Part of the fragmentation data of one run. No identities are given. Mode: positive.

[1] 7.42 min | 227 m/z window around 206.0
155.071 = 3, 140.034 = 2, 133.076 = 3, 122.060 = 2, 111.044 = 5, 101.118 = 7
100.116 = 100, 95.054 = 6, 91.060 = 5, 83.093 = 7, 83.057 = 3, 81.077 = 3
79.059 = 5, 77.041 = 3, 67.054 = 3, 65.039 = 4, 59.061 = 13, 55.055 = 18
55.018 = 3, 53.039 = 5, 53.003 = 3, 51.023 = 3

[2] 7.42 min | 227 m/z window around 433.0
395.216 = 25, 337.213 = 19, 249.158 = 32, 228.160 = 20, 227.176 = 65, 210.149 = 61
182.154 = 14, 177.113 = 16, 133.086 = 33, 115.054 = 16, 111.044 = 20, 100.116 = 70
95.054 = 21, 91.060 = 32, 89.066 = 27, 83.093 = 23, 83.057 = 20, 79.059 = 22
67.054 = 15, 59.061 = 77, 55.055 = 100, 55.018 = 20

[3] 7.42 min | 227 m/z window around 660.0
622.388 = 9, 621.384 = 29, 600.406 = 15, 599.402 = 47, 598.419 = 11, 249.158 = 21
227.176 = 10, 210.149 = 25, 209.165 = 9, 183.158 = 9, 182.154 = 77, 140.071 = 8
128.071 = 16, 112.076 = 8, 111.044 = 25, 101.118 = 7, 100.116 = 100, 100.079 = 17
83.093 = 21, 83.057 = 8, 59.061 = 22, 55.055 = 24

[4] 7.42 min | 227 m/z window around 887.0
249.158 = 25, 227.176 = 32, 196.869 = 18, 180.895 = 46, 164.921 = 100, 152.057 = 21
136.062 = 22, 126.055 = 18, 125.060 = 20, 115.039 = 33, 114.893 = 23, 112.896 = 67
111.044 = 29, 100.116 = 24, 99.048 = 20, 97.032 = 23, 96.925 = 33, 95.054 = 20
87.050 = 21, 85.035 = 31, 80.955 = 21, 75.047 = 19

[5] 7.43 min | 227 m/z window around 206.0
173.081 = 3, 155.070 = 4, 140.034 = 3, 111.044 = 6, 101.118 = 6, 101.062 = 2
100.116 = 100, 95.054 = 6, 91.060 = 5, 83.093 = 8, 83.057 = 3, 81.077 = 3
80.054 = 2, 79.059 = 5, 77.041 = 2, 67.054 = 3, 65.039 = 5, 59.061 = 12
55.055 = 18, 55.018 = 4, 53.039 = 5, 51.023 = 3

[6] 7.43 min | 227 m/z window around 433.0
409.232 = 19, 395.216 = 25, 337.213 = 27, 249.158 = 33, 228.160 = 24, 227.176 = 64
210.149 = 71, 182.154 = 15, 177.113 = 17, 133.086 = 34, 115.054 = 15, 111.044 = 22
100.116 = 71, 95.054 = 20, 91.060 = 30, 89.066 = 31, 83.093 = 20, 83.057 = 21
79.059 = 20, 59.061 = 78, 55.055 = 100, 55.018 = 20

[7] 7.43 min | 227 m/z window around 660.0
622.388 = 11, 621.384 = 33, 620.401 = 8, 600.406 = 20, 599.402 = 58, 598.419 = 15
249.158 = 22, 227.176 = 10, 210.149 = 27, 209.165 = 10, 183.158 = 9, 182.154 = 81
140.071 = 8, 128.071 = 17, 112.076 = 8, 111.044 = 26, 100.116 = 100, 100.079 = 17
83.093 = 21, 83.057 = 7, 59.061 = 21, 55.055 = 22

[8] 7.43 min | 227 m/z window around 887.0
249.158 = 35, 227.176 = 30, 196.869 = 18, 180.895 = 46, 164.921 = 100, 142.939 = 18
137.060 = 19, 127.039 = 21, 115.039 = 26, 114.893 = 24, 112.896 = 67, 111.044 = 27
101.062 = 20, 100.116 = 18, 99.048 = 22, 97.068 = 18, 96.925 = 32, 87.050 = 21
85.035 = 25, 80.955 = 21, 75.047 = 19, 70.065 = 18

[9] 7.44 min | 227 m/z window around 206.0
173.081 = 3, 155.070 = 5, 140.034 = 3, 111.044 = 7, 101.118 = 6, 100.116 = 100
95.054 = 6, 93.074 = 2, 91.060 = 5, 83.093 = 7, 83.057 = 3, 81.077 = 3
79.059 = 4, 77.041 = 2, 67.054 = 3, 65.039 = 5, 59.061 = 13, 55.055 = 18
55.018 = 3, 53.039 = 4, 53.003 = 2, 51.023 = 3

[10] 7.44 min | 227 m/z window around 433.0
409.231 = 23, 395.216 = 20, 337.213 = 28, 249.158 = 27, 242.176 = 15, 228.160 = 26
227.176 = 55, 210.149 = 74, 182.154 = 13, 177.112 = 16, 133.086 = 34, 111.044 = 22
100.116 = 65, 95.054 = 19, 91.060 = 27, 89.066 = 29, 83.093 = 19, 83.057 = 20
79.059 = 18, 59.061 = 78, 55.055 = 100, 55.018 = 17

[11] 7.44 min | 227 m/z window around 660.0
622.388 = 10, 621.384 = 27, 620.400 = 7, 600.406 = 17, 599.402 = 48, 598.419 = 14
249.158 = 21, 227.176 = 10, 210.149 = 26, 209.165 = 10, 183.158 = 9, 182.154 = 78
140.071 = 8, 128.071 = 17, 112.076 = 7, 111.044 = 26, 100.116 = 100, 100.079 = 17
83.093 = 21, 83.057 = 8, 59.061 = 23, 55.055 = 24

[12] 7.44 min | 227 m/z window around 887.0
249.158 = 29, 227.176 = 30, 210.150 = 19, 180.895 = 43, 164.930 = 18, 164.921 = 100
152.057 = 20, 136.062 = 22, 127.039 = 18, 121.065 = 18, 115.039 = 30, 114.893 = 29
112.896 = 61, 111.044 = 30, 100.116 = 19, 99.048 = 30, 96.925 = 28, 95.054 = 24
85.035 = 28, 75.046 = 20, 72.081 = 18, 70.065 = 27

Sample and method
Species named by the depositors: Air samples (PM2.5)
Instrument: Q Exactive HF-X
Preparation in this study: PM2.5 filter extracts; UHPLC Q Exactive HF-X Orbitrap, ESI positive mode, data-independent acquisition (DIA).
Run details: material: PM2.5 air sample; method: Q Exactive HF-X Orbitrap, ESI positive, DIA; setting: ambient air, Maldives
Dataset: MCOH LC-Orbitrap HRMS ESI+ POC Dataset
Tags: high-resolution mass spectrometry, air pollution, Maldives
